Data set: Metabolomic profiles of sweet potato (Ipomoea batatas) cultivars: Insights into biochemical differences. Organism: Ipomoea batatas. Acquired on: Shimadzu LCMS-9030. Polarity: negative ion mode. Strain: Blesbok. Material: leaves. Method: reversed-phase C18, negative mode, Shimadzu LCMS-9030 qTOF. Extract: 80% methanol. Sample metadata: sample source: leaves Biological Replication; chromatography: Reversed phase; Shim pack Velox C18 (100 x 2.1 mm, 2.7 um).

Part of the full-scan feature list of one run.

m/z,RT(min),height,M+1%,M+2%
564.3345,4.69,1.0e3,-,-
550.2386,4.69,2.2e3,34,-
723.2248,4.69,1.1e3,-,-
563.7574,4.69,1.1e3,-,-
563.4406,4.69,9.3e2,-,-
519.3441,4.69,1.9e3,-,-
601.2669,4.70,2.1e3,-,-
539.2773,4.70,1.1e3,-,-
631.2017,4.70,9.9e2,-,-
329.2337,4.70,1.9e3,-,-
599.2556,4.70,1.2e3,-,-
662.1944,4.70,1.1e3,-,-
563.4991,4.71,1.5e3,-,-
599.2499,4.71,1.0e3,-,-
586.2006,4.71,3.2e3,-,-
522.2390,4.71,1.9e3,-,-
919.4415,4.71,1.5e3,48,-
520.3334,4.71,1.3e3,-,-
579.2819,4.71,1.3e3,-,-
564.9468,4.71,9.2e2,-,-
520.0921,4.71,1.4e3,-,-
517.2090,4.71,1.1e3,-,-
661.1904,4.72,3.2e3,-,-
563.4703,4.72,1.4e3,-,-
538.2654,4.72,1.2e3,-,-
663.1392,4.72,1.1e3,-,-
564.0261,4.72,9.7e2,-,-
541.2077,4.72,1.7e3,-,-
579.1826,4.72,1.1e3,-,-
564.4790,4.72,9.4e2,68,-
519.7640,4.72,8.9e2,-,-
743.2026,4.72,8.8e2,-,-
646.2599,4.72,1.6e3,-,-
602.2708,4.72,9.0e2,-,-
565.3363,4.72,8.2e2,-,-
564.9379,4.73,1.4e3,-,-
564.7981,4.73,1.0e3,-,-
653.1851,4.73,2.1e3,-,-
564.8834,4.73,1.5e3,39,-
435.2228,4.73,1.0e3,-,-
563.4611,4.74,1.5e3,-,-
520.3591,4.74,1.4e3,-,-
645.1963,4.74,1.2e3,-,-
563.7382,4.74,1.2e3,-,-
563.7140,4.74,9.2e2,125,-
588.2153,4.74,1.8e3,36,-
322.2025,4.74,1.6e3,-,-
563.8789,4.74,1.5e3,-,-
564.3919,4.74,1.4e3,-,-
741.3565,4.74,1.3e3,-,-
520.3270,4.74,1.2e3,-,-
564.8590,4.74,9.1e2,-,-
749.2157,4.74,9.0e2,-,-
654.1868,4.74,8.9e2,-,-
564.4868,4.74,8.2e2,-,-
520.3715,4.75,1.2e3,-,-
480.2141,4.75,1.1e3,-,-
563.3820,4.75,2.9e3,-,-
564.3593,4.75,2.7e3,-,-
731.3269,4.76,1.2e3,-,-
543.3189,4.76,1.1e3,-,-
481.2089,4.76,9.6e2,-,-
540.2135,4.77,1.1e3,-,-
889.4309,4.77,1.9e3,50,-
597.2480,4.77,1.0e3,-,-
705.2561,4.77,9.4e2,-,-
583.2718,4.77,1.3e3,-,-
592.3063,4.77,1.0e3,-,-
749.2471,4.77,9.5e2,-,-
493.2321,4.78,2.0e3,-,-
641.2632,4.78,2.0e3,52,-
684.2772,4.78,1.7e3,-,-
495.2503,4.78,1.4e3,-,-
251.0959,4.78,1.2e3,-,-
589.2877,4.79,2.4e3,-,-
643.2755,4.79,1.0e3,-,-
591.3031,4.79,2.9e3,-,-
519.1075,4.79,1.7e3,-,-
208.1426,4.80,1.0e3,-,-
517.2229,4.80,1.1e3,-,-
223.1340,4.80,9.7e2,-,-
519.1317,4.81,1.1e3,-,-
872.4242,4.81,2.4e3,-,-
579.2596,4.81,1.9e3,-,-
777.3524,4.81,9.3e2,-,-
563.3658,4.81,2.4e3,-,-
555.2434,4.81,1.4e3,-,-
609.2583,4.81,1.3e3,-,-
540.2135,4.81,1.1e3,-,-
448.2637,4.81,1.1e3,-,-
629.2266,4.81,8.7e2,-,-
547.2492,4.82,1.1e3,-,-
522.2467,4.82,1.6e3,-,-
775.3546,4.82,1.6e3,-,-
785.3836,4.82,1.4e3,48,-
571.4010,4.82,1.0e3,44,-
477.3388,4.82,1.9e3,-,-
491.2777,4.82,1.1e3,-,-
545.2033,4.83,1.3e3,-,-
751.3452,4.83,8.4e2,-,-
619.2633,4.83,1.7e3,53,-
539.2149,4.83,1.3e3,-,-
517.2282,4.83,1.3e3,-,-
453.2137,4.83,8.3e2,-,-
429.2500,4.83,1.1e3,-,-
583.2895,4.84,2.8e3,-,-
620.2630,4.84,8.7e2,-,-
515.2209,4.84,8.1e2,-,-
873.4255,4.84,1.0e3,-,-
285.2074,4.85,1.8e3,-,-
559.2470,4.85,2.0e3,-,-
538.2367,4.86,2.3e3,-,-
239.1288,4.86,1.4e3,-,-
513.1904,4.86,1.3e3,-,-
813.4147,4.86,1.3e3,-,-
195.1392,4.86,8.2e2,-,-
515.2528,4.86,1.1e3,-,-
538.7373,4.87,1.2e3,-,-
515.2857,4.87,1.0e3,-,-
514.1123,4.87,8.7e2,-,-
551.2144,4.87,1.6e3,45,-
917.4298,4.88,1.1e3,-,-
545.2974,4.88,1.1e3,-,-
560.2487,4.88,8.8e2,-,-
583.2810,4.88,2.2e3,-,-
915.4466,4.88,1.4e3,-,-
288.2267,4.88,9.6e2,-,-
361.1638,4.89,2.7e3,-,-
598.2817,4.89,1.7e3,48,-
465.2141,4.89,9.5e2,-,-
236.1054,4.90,2.2e3,-,-
321.1381,4.90,2.6e3,-,-
604.2644,4.90,2.3e3,-,-
711.2685,4.90,1.2e3,-,-
749.3398,4.90,9.1e2,-,-
221.1544,4.91,1.2e3,-,-
755.2587,4.91,8.7e2,-,-
223.1105,4.92,1.3e3,-,-
590.2910,4.92,1.1e3,-,-
663.2665,4.93,1.1e3,-,-
602.2872,4.97,1.2e3,-,-
585.2598,4.97,9.2e2,-,-
417.1928,4.97,8.8e2,-,-
727.3783,4.98,9.2e2,-,-
194.0821,4.99,1.2e3,-,-
553.2279,4.99,1.9e3,36,-
583.2172,5.00,1.3e3,-,-
673.2856,5.01,1.2e3,-,-
727.2434,5.01,1.1e3,-,-
564.2833,5.02,1.6e3,-,-
509.2382,5.02,1.1e3,-,-
466.1915,5.02,1.4e3,-,-
607.3039,5.02,9.6e2,-,-
479.2016,5.02,8.2e2,-,-
814.4183,5.02,1.6e3,-,-
487.3910,5.02,1.6e3,-,-
671.2695,5.02,1.1e3,-,-
741.3930,5.03,8.9e2,-,-
448.2656,5.04,1.5e3,-,-
606.3015,5.04,3.0e3,-,-
651.2942,5.04,1.8e3,-,-
341.2338,5.05,1.6e3,-,-
738.3652,5.06,1.2e3,-,-
727.3336,5.06,1.2e3,-,-
691.3559,5.07,1.5e3,-,-
737.3615,5.08,2.9e3,-,-
595.3040,5.08,1.7e3,47,-
307.1916,5.08,1.0e3,-,-
519.2507,5.09,1.3e3,-,-
551.2771,5.10,1.4e3,-,-
841.4102,5.12,1.1e3,-,-
585.2597,5.14,1.8e3,38,-
435.2161,5.14,1.3e3,-,-
459.2033,5.16,9.3e2,-,-
523.2910,5.18,1.8e3,-,-
859.4200,5.18,1.1e3,55,-
449.1746,5.18,9.5e2,-,-
765.3542,5.21,1.5e3,-,-
251.1656,5.21,1.2e3,-,-
403.1773,5.21,9.8e2,-,-
112.9852,5.21,9.4e2,-,-
522.2767,5.23,1.3e3,-,-
593.1314,5.23,2.8e3,41,-
699.3723,5.23,1.5e3,-,-
903.4460,5.25,9.6e2,-,-
695.3508,5.26,9.9e2,-,-
561.2097,5.26,8.9e2,-,-
741.3932,5.28,1.9e3,42,-
305.1761,5.28,1.6e3,-,-
549.1052,5.28,2.3e3,39,-
576.3119,5.28,2.0e3,-,-
661.2780,5.28,8.4e2,-,-
565.2799,5.29,3.0e3,35,-
607.2681,5.30,8.2e2,-,-
603.2822,5.30,2.1e3,-,-
653.4424,5.30,1.7e3,-,-
529.3027,5.30,1.7e3,37,-
567.2777,5.30,1.2e3,-,-
604.2847,5.31,8.6e2,-,-
749.4170,5.32,8.4e2,67,-
648.2755,5.32,1.5e3,-,-
573.3295,5.33,1.0e3,-,-
913.4665,5.33,1.1e3,60,-
253.1030,5.35,1.3e3,-,-
593.2649,5.36,2.7e3,42,-
873.4366,5.36,8.4e2,-,-
431.1849,5.38,1.2e3,-,-
561.2723,5.38,1.4e3,-,-
661.2696,5.39,9.8e2,-,-
577.2967,5.41,1.2e3,-,-
377.1951,5.41,1.9e3,23,-
354.2267,5.42,1.0e3,-,-
310.2109,5.43,2.7e3,-,-
307.1917,5.43,1.0e3,-,-
913.4668,5.45,1.1e3,-,-
470.2235,5.45,1.4e3,-,-
579.1907,5.46,8.1e2,-,-
469.2210,5.47,2.1e3,-,-
479.2650,5.48,1.4e3,-,-
311.2201,5.48,9.2e2,-,-
451.2348,5.49,1.2e3,-,-
313.2388,5.49,1.1e3,-,-
471.2357,5.50,1.6e3,-,-
549.1808,5.50,1.2e3,-,-
360.2758,5.51,1.1e3,-,-
387.2866,5.51,9.6e2,-,-
325.2021,5.53,1.2e3,-,-
569.1703,5.56,8.9e2,-,-
537.2324,5.57,1.2e3,-,-
473.2677,5.57,8.7e2,-,-
631.2777,5.58,1.3e3,-,-
447.1351,5.59,2.2e3,-,-
567.2225,5.59,8.7e2,-,-
693.3356,5.60,9.4e2,-,-
797.4194,5.62,2.5e3,43,-
717.2936,5.68,2.1e3,-,-
311.2230,5.68,1.7e3,-,-
555.2606,5.68,9.3e2,-,-
629.2269,5.68,1.2e3,48,-
233.1547,5.69,1.6e3,-,-
360.2762,5.70,1.0e3,-,-
718.2961,5.72,9.0e2,-,-
291.1966,5.73,2.1e3,-,-
588.2909,5.73,1.8e3,-,-
632.2807,5.75,3.2e3,30,-
221.1545,5.77,1.2e3,-,-
463.2705,5.79,8.2e2,-,-
433.2597,5.80,2.3e3,-,-
434.2631,5.83,8.2e2,-,-
531.2819,5.87,1.1e3,-,-
461.2322,5.88,1.2e3,-,-
707.3514,5.90,1.8e3,-,-
315.2543,5.91,1.7e3,-,-
353.1787,5.91,1.0e3,-,-
277.1450,5.91,8.7e2,-,-
545.2766,5.92,1.2e3,-,-
269.1316,5.93,1.3e3,-,-
695.3499,5.94,1.2e3,-,-
134.8942,5.97,8.5e2,-,-
674.2191,5.99,1.3e3,62,-
673.2167,6.00,2.3e3,-,-
741.1485,6.00,1.7e3,42,-
429.1870,6.01,1.2e3,-,-
393.1376,6.01,1.2e3,39,62
362.2035,6.03,1.1e3,-,-
549.2389,6.03,9.0e2,-,-
275.2019,6.04,9.4e2,-,-
593.2073,6.05,8.2e2,-,-
529.2478,6.05,1.7e3,42,-
720.3542,6.05,1.7e3,-,-
291.1967,6.06,2.0e3,-,-
883.4203,6.09,1.1e3,47,-
531.2576,6.09,1.1e3,-,-
674.2188,6.09,8.2e2,-,-
250.1450,6.10,2.8e3,-,-
627.2113,6.10,1.7e3,-,-
628.2141,6.11,8.6e2,-,-
315.2543,6.11,1.6e3,24,-
465.2764,6.12,9.8e2,-,-
341.1794,6.14,8.2e2,-,-
263.1655,6.14,9.4e2,-,-
461.2317,6.16,9.0e2,-,-
545.2977,6.17,1.4e3,-,-
547.2700,6.18,1.4e3,-,-
819.1863,6.19,1.3e3,79,-
733.2394,6.20,1.6e3,-,-
677.1574,6.20,8.6e2,-,-
463.2467,6.20,8.2e2,-,-
808.4514,6.21,1.4e3,-,-
724.0361,6.21,1.2e3,-,-
765.3921,6.21,2.2e3,-,-
723.7672,6.21,1.3e3,-,-
734.2399,6.21,1.1e3,-,-
796.3039,6.21,1.8e3,-,-
743.3463,6.21,1.6e3,-,-
807.4546,6.21,1.4e3,-,-
793.4313,6.21,1.3e3,-,-
712.5107,6.21,9.1e2,-,-
722.6854,6.22,3.0e3,-,-
808.4687,6.22,2.5e3,-,-
724.2371,6.22,2.3e3,-,-
724.5278,6.22,1.8e3,-,-
723.9691,6.22,1.8e3,90,-
793.4494,6.22,1.5e3,-,-
397.0415,6.22,1.1e3,-,-
725.4972,6.22,8.5e2,-,-
722.7178,6.22,2.3e3,-,-
721.1648,6.22,1.1e3,-,-
724.6523,6.22,1.0e3,134,-
713.0279,6.22,8.6e2,-,-
757.3434,6.22,3.2e3,-,-
722.7793,6.22,2.5e3,-,-
723.4794,6.22,2.2e3,-,-
723.8706,6.22,1.5e3,-,-
809.4602,6.22,1.2e3,-,-
724.4557,6.22,9.8e2,-,-
722.7481,6.23,2.8e3,-,-
722.6221,6.23,2.7e3,-,-
721.8990,6.23,2.5e3,-,-
678.3699,6.23,2.2e3,-,-
723.7945,6.23,2.0e3,73,-
722.8753,6.23,1.9e3,-,-
721.8332,6.23,1.7e3,-,-
713.4783,6.23,1.4e3,-,-
809.4746,6.23,1.2e3,-,-
724.7711,6.23,1.0e3,-,-
725.6713,6.23,8.6e2,-,-
722.0922,6.23,3.2e3,141,-
723.6559,6.23,2.2e3,-,-
676.2512,6.23,1.2e3,-,-
725.4573,6.23,1.1e3,-,-
461.1524,6.23,9.5e2,-,-
724.8314,6.23,8.9e2,-,-
713.5263,6.23,8.7e2,-,-
722.2120,6.23,3.1e3,-,-
721.7988,6.23,2.5e3,127,-
721.6741,6.23,2.4e3,-,-
723.9065,6.23,1.4e3,69,-
766.3949,6.23,1.1e3,-,-
723.9420,6.23,1.1e3,-,-
724.0018,6.23,1.1e3,-,-
714.4715,6.23,9.6e2,-,-
744.3493,6.23,9.0e2,-,-
722.3037,6.24,2.7e3,94,-
724.5435,6.24,1.2e3,-,-
676.5939,6.24,1.1e3,-,-
722.4995,6.24,2.9e3,74,-
723.8323,6.24,1.7e3,-,-
724.8656,6.24,1.2e3,-,-
415.1465,6.25,3.2e3,-,-
723.0023,6.25,3.1e3,-,-
721.8690,6.25,2.5e3,-,-
712.4720,6.25,1.5e3,-,-
277.2174,6.25,1.4e3,-,-
724.1052,6.25,1.3e3,66,-
712.5297,6.25,9.7e2,-,-
725.0325,6.25,9.4e2,111,-
711.9689,6.25,8.6e2,-,-
723.7402,6.25,2.0e3,-,-
723.6122,6.25,2.0e3,-,-
724.4879,6.25,1.3e3,-,-
811.3232,6.25,1.3e3,-,-
724.9481,6.25,1.0e3,-,-
443.1412,6.25,2.9e3,-,-
722.9671,6.25,2.8e3,-,-
722.1517,6.25,2.8e3,115,-
787.3513,6.25,1.8e3,-,-
841.3262,6.25,1.6e3,-,-
712.5128,6.25,1.3e3,-,-
713.4636,6.25,9.5e2,-,-
792.3635,6.25,8.4e2,-,-
791.3027,6.26,2.0e3,47,-
676.1422,6.26,9.8e2,133,-
723.6983,6.26,2.2e3,39,19
721.2498,6.26,2.1e3,-,-
675.4933,6.26,1.7e3,-,-
758.2846,6.26,8.3e2,-,-
809.4421,6.26,8.2e2,-,-
781.3239,6.26,1.9e3,-,-
779.2840,6.26,1.6e3,-,-
775.3441,6.26,1.2e3,-,-
675.2004,6.26,1.2e3,-,-
857.3418,6.27,2.8e3,-,-
721.8552,6.27,1.2e3,-,-
983.5615,6.27,8.8e2,-,-
723.5719,6.27,2.4e3,-,-
721.7149,6.27,2.3e3,-,-
722.9337,6.27,2.0e3,-,-
724.2718,6.27,1.7e3,-,-
723.5098,6.27,3.3e3,48,-
713.4868,6.27,1.8e3,-,-
712.4945,6.27,1.8e3,-,-
721.7424,6.27,1.4e3,-,-
724.1647,6.27,1.2e3,-,-
722.2417,6.28,2.7e3,-,-
675.2423,6.28,1.5e3,-,-
705.2281,6.28,1.1e3,-,-
721.1754,6.28,1.0e3,-,-
791.1758,6.29,1.3e3,59,-
774.2861,6.29,1.2e3,-,-
